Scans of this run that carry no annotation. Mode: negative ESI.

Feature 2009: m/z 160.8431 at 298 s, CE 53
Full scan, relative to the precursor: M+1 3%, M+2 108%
55.416 | 23
56.582 | 21
139.948 | 29
160.844 | 100

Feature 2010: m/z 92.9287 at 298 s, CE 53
58.036 | 19
64.007 | 42
65.014 | 100
65.999 | 35
66.010 | 24
67.906 | 20
92.929 | 72

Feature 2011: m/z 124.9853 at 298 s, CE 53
58.792 | 4
61.988 | 100
70.645 | 3
80.492 | 3
82.336 | 4
96.961 | 12

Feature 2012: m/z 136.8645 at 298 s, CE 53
65.999 | 36
69.064 | 26
81.025 | 36
91.990 | 47
136.864 | 100

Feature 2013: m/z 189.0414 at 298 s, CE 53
55.831 | 77
56.318 | 89
79.298 | 91
80.340 | 100
85.642 | 94
90.770 | 82
117.914 | 98
137.272 | 100

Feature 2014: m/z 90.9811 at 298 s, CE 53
65.138 | 83
65.615 | 92
68.050 | 86
70.535 | 86
70.938 | 100
82.575 | 99

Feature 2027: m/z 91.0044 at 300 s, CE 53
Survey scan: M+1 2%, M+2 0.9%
50.826 | 77
51.191 | 74
67.256 | 83
73.340 | 96
78.353 | 100

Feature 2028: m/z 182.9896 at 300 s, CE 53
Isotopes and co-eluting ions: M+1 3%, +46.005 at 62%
68.996 | 100
112.987 | 24

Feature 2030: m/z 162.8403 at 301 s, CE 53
61.988 | 100
65.999 | 4
78.986 | 3
101.004 | 4
101.922 | 4
162.840 | 15

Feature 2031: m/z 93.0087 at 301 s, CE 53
65.015 | 72
65.999 | 36
93.010 | 100

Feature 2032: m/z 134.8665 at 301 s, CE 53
65.015 | 22
86.097 | 6
91.992 | 9
92.026 | 24
99.927 | 20
105.143 | 7
109.049 | 6
134.867 | 100

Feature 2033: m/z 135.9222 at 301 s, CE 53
61.988 | 100
65.998 | 8
91.992 | 7
131.867 | 7

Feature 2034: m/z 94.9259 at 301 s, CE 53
61.462 | 31
78.191 | 30
86.943 | 31
89.401 | 31
94.926 | 100

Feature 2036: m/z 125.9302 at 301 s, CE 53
55.133 | 61
68.922 | 67
70.583 | 61
71.560 | 72
74.256 | 66
125.930 | 100

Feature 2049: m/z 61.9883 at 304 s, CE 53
61.988 | 100

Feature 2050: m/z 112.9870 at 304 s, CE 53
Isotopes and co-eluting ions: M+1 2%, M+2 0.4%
68.996 | 100
112.987 | 4

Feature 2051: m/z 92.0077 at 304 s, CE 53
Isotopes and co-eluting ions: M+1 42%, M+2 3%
51.620 | 70
58.494 | 84
63.467 | 90
68.371 | 87
74.069 | 91
83.487 | 100

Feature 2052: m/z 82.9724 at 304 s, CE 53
50.821 | 85
56.834 | 82
70.909 | 86
71.752 | 100
74.105 | 92
74.370 | 100
76.211 | 92

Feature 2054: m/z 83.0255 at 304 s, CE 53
50.287 | 11
56.172 | 11
80.210 | 11
83.026 | 100

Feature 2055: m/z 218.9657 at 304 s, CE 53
68.996 | 100
79.076 | 15
112.987 | 23
142.151 | 18
165.968 | 14

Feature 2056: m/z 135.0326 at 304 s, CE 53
65.015 | 31
66.010 | 22
69.951 | 24
91.993 | 35
92.026 | 100
99.927 | 68
135.033 | 90

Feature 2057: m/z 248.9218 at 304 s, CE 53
61.988 | 38
91.993 | 40
99.927 | 100
147.142 | 33

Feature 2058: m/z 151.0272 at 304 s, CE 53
94.110 | 62
108.021 | 81
114.878 | 63
116.858 | 66
140.824 | 68
151.027 | 100

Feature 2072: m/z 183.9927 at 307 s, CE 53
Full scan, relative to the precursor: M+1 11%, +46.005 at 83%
57.903 | 3
68.996 | 100
69.999 | 61
91.991 | 6
112.987 | 12
113.990 | 20
149.863 | 4

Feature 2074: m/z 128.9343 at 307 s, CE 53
51.149 | 13
69.411 | 14
81.621 | 18
82.749 | 15
84.944 | 100
91.992 | 19
101.701 | 18
118.591 | 16

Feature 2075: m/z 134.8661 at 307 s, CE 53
65.015 | 10
89.996 | 8
91.990 | 12
92.026 | 40
134.867 | 100

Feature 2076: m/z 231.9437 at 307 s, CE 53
50.999 | 6
61.988 | 100
91.993 | 12
99.927 | 31

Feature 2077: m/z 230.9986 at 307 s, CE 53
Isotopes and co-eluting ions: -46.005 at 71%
55.248 | 14
61.227 | 14
68.996 | 100
73.501 | 14
80.840 | 13
88.527 | 17
116.321 | 16
140.224 | 15
183.920 | 15
184.747 | 19
221.310 | 16

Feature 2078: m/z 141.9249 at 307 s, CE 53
61.060 | 23
61.989 | 29
80.998 | 25
91.991 | 26
99.927 | 100

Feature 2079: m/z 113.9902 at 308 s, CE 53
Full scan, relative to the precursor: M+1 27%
68.014 | 61
68.996 | 100
69.999 | 78
91.991 | 80

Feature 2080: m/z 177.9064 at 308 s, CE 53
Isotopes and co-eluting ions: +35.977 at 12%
50.238 | 18
51.196 | 18
52.825 | 15
57.309 | 16
58.293 | 17
61.988 | 100
81.552 | 19
84.034 | 17
91.991 | 40
114.392 | 21
126.768 | 17

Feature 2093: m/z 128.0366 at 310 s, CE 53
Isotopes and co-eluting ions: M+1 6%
54.197 | 13
56.910 | 12
66.616 | 11
87.179 | 10
104.576 | 13
128.037 | 100

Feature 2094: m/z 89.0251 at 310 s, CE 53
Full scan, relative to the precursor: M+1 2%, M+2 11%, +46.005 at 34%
52.953 | 9
58.962 | 9
89.025 | 100

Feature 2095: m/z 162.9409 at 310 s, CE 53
61.988 | 100
91.992 | 4

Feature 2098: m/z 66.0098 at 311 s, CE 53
54.492 | 1
54.998 | 2
66.010 | 100

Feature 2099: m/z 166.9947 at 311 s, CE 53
59.454 | 15
68.996 | 100
76.793 | 15
79.967 | 19
86.657 | 17
130.797 | 20

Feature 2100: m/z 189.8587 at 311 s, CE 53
61.002 | 15
61.988 | 100
63.021 | 13
67.977 | 16
81.056 | 14
143.866 | 24

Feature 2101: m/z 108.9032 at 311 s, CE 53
52.615 | 37
67.162 | 32
81.741 | 35
84.816 | 33
91.992 | 100

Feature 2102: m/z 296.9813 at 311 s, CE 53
58.950 | 16
68.996 | 100
79.958 | 29
91.991 | 52
112.082 | 19
113.940 | 17
117.965 | 18
119.051 | 38
183.013 | 41

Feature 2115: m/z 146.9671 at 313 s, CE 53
61.988 | 100

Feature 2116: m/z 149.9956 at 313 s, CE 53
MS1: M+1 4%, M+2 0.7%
53.932 | 11
91.988 | 14
106.006 | 50
149.996 | 100

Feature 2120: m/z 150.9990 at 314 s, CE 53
59.910 | 42
91.992 | 100
92.929 | 70
108.022 | 61

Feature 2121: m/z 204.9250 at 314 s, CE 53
51.059 | 11
61.988 | 100
91.989 | 24
91.994 | 23

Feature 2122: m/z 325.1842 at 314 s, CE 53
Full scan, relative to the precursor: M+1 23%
59.018 | 15
63.910 | 14
70.896 | 15
75.066 | 16
79.958 | 54
91.990 | 17
119.052 | 73
178.048 | 16
183.013 | 100
192.870 | 17
197.030 | 21
210.058 | 22
325.187 | 58

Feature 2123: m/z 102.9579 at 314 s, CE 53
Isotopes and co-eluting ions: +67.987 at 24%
59.014 | 71
61.989 | 49
73.943 | 46
91.991 | 100

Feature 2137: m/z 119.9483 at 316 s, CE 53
61.988 | 100

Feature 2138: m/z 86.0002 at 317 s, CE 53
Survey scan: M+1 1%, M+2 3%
51.193 | 4
56.763 | 4
70.718 | 4
86.000 | 100

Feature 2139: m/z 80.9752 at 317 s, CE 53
64.434 | 88
67.269 | 100

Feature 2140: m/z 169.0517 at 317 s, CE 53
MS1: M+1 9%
67.013 | 42
79.957 | 47
83.014 | 74
91.992 | 65
96.961 | 100
109.031 | 59

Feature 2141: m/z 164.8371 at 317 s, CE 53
61.988 | 100
66.052 | 33
79.043 | 31
91.991 | 73
92.003 | 32

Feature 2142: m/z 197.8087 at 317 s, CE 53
50.031 | 31
56.036 | 29
61.988 | 100
91.989 | 49
121.060 | 35
121.130 | 32
162.841 | 82

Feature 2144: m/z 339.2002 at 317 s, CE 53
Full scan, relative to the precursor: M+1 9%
61.078 | 19
79.958 | 48
119.052 | 64
183.013 | 100
339.202 | 55

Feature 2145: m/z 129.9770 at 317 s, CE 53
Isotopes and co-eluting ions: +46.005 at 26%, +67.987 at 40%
59.958 | 10
61.988 | 100
84.057 | 13
91.989 | 18

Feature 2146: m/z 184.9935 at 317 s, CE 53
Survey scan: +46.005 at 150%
68.996 | 100
86.284 | 26
96.705 | 25
144.087 | 24
156.967 | 27
171.590 | 29

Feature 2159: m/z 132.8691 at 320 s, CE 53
68.996 | 100
71.014 | 37
91.992 | 10
112.987 | 15
115.005 | 51
130.990 | 8
132.869 | 94

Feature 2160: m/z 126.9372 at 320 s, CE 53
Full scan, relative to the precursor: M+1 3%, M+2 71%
71.445 | 10
82.947 | 100
85.278 | 9

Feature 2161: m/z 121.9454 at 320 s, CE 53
61.988 | 100
108.485 | 3

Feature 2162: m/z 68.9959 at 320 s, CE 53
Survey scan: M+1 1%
67.463 | 100

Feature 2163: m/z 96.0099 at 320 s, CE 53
50.003 | 61
68.014 | 100
91.991 | 31
96.010 | 40

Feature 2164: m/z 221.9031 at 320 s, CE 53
63.377 | 91
71.646 | 74
97.443 | 77
106.821 | 85
122.859 | 84
124.654 | 80
135.789 | 95
169.134 | 82
171.408 | 100

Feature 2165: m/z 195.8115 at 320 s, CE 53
61.894 | 20
61.988 | 47
144.161 | 21
152.937 | 26
160.843 | 100
185.000 | 26
193.987 | 26

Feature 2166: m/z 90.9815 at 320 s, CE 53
57.167 | 100

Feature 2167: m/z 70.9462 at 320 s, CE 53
52.941 | 79
53.577 | 85
56.424 | 87
59.716 | 100
60.791 | 85
61.348 | 80
61.788 | 80
62.234 | 78
63.463 | 85
65.226 | 79
65.349 | 80
65.450 | 90
65.867 | 80
69.238 | 84

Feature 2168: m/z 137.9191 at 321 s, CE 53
51.080 | 13
55.031 | 14
61.988 | 100
127.103 | 17

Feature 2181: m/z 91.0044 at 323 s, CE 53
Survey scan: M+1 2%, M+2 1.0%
51.188 | 95
82.904 | 100
85.375 | 97
86.209 | 98

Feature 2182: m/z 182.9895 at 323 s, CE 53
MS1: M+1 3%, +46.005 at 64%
68.996 | 100
112.987 | 26

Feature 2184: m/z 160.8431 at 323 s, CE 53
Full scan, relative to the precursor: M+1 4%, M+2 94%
50.479 | 12
53.146 | 11
58.473 | 11
60.675 | 14
72.728 | 14
160.843 | 100

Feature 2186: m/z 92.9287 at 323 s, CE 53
57.070 | 28
65.015 | 95
65.999 | 35
80.045 | 27
89.030 | 27
92.929 | 100

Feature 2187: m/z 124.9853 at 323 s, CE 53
53.004 | 4
58.192 | 3
59.758 | 3
61.988 | 100
62.695 | 4
65.380 | 3
76.502 | 4
96.961 | 12

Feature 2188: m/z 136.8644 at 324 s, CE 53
53.987 | 17
65.999 | 19
80.024 | 17
91.990 | 35
97.980 | 17
136.864 | 100

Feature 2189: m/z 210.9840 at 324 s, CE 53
51.042 | 85
56.291 | 86
74.080 | 99
78.720 | 92
93.146 | 94
167.083 | 100

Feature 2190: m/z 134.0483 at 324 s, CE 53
71.588 | 35
92.026 | 42
107.038 | 42
134.049 | 100

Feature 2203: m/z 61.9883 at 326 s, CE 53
61.988 | 100

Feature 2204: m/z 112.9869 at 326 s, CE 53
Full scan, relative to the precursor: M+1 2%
68.996 | 100
112.987 | 4

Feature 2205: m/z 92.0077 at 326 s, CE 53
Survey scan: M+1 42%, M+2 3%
65.015 | 100
83.757 | 91

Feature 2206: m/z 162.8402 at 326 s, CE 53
61.988 | 100
162.840 | 17

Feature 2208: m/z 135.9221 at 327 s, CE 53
61.280 | 6
61.988 | 100
67.831 | 6
72.597 | 6
85.721 | 6
97.738 | 7

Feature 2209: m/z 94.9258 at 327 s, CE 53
60.596 | 38
71.798 | 46
75.623 | 47
80.569 | 41
82.399 | 42
91.311 | 48
94.926 | 100

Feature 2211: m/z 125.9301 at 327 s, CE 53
54.671 | 82
57.254 | 75
61.430 | 90
62.879 | 67
63.553 | 76
77.236 | 75
93.336 | 82
104.264 | 100
106.537 | 76
112.992 | 80

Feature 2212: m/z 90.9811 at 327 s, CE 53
51.586 | 100
52.967 | 93
68.284 | 94
75.882 | 99

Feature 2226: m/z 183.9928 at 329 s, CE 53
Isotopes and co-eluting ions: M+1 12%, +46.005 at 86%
68.996 | 100
69.999 | 49
91.993 | 5
112.987 | 9
113.990 | 23
137.907 | 5

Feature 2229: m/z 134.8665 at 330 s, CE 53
65.015 | 12
65.031 | 7
88.909 | 7
91.989 | 13
92.026 | 23
99.927 | 12
134.867 | 100

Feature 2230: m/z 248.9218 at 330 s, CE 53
61.988 | 32
63.935 | 14
91.990 | 16
99.927 | 100
100.933 | 19
155.837 | 16

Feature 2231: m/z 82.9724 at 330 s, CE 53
66.420 | 94
67.518 | 100

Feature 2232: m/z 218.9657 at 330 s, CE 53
51.887 | 16
68.996 | 100
79.831 | 20
82.795 | 16
109.189 | 17
131.245 | 16

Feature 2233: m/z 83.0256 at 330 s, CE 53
50.860 | 8
62.522 | 9
83.025 | 100

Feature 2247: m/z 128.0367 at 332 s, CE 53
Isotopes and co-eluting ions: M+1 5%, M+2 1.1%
54.944 | 11
68.940 | 15
107.147 | 15
114.145 | 15
128.037 | 100

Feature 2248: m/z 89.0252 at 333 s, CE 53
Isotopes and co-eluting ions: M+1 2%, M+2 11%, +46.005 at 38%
56.914 | 10
65.960 | 9
80.946 | 10
89.025 | 100

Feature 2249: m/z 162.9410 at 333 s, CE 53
61.988 | 100

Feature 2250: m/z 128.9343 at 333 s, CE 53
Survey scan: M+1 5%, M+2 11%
67.099 | 17
78.926 | 21
84.944 | 100
91.991 | 34
95.076 | 18
99.054 | 20

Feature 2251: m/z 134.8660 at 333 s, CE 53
50.947 | 7
65.015 | 19
91.990 | 13
92.027 | 27
134.867 | 100

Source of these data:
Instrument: Thermo Q Exactive Orbitrap
Run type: blank
Data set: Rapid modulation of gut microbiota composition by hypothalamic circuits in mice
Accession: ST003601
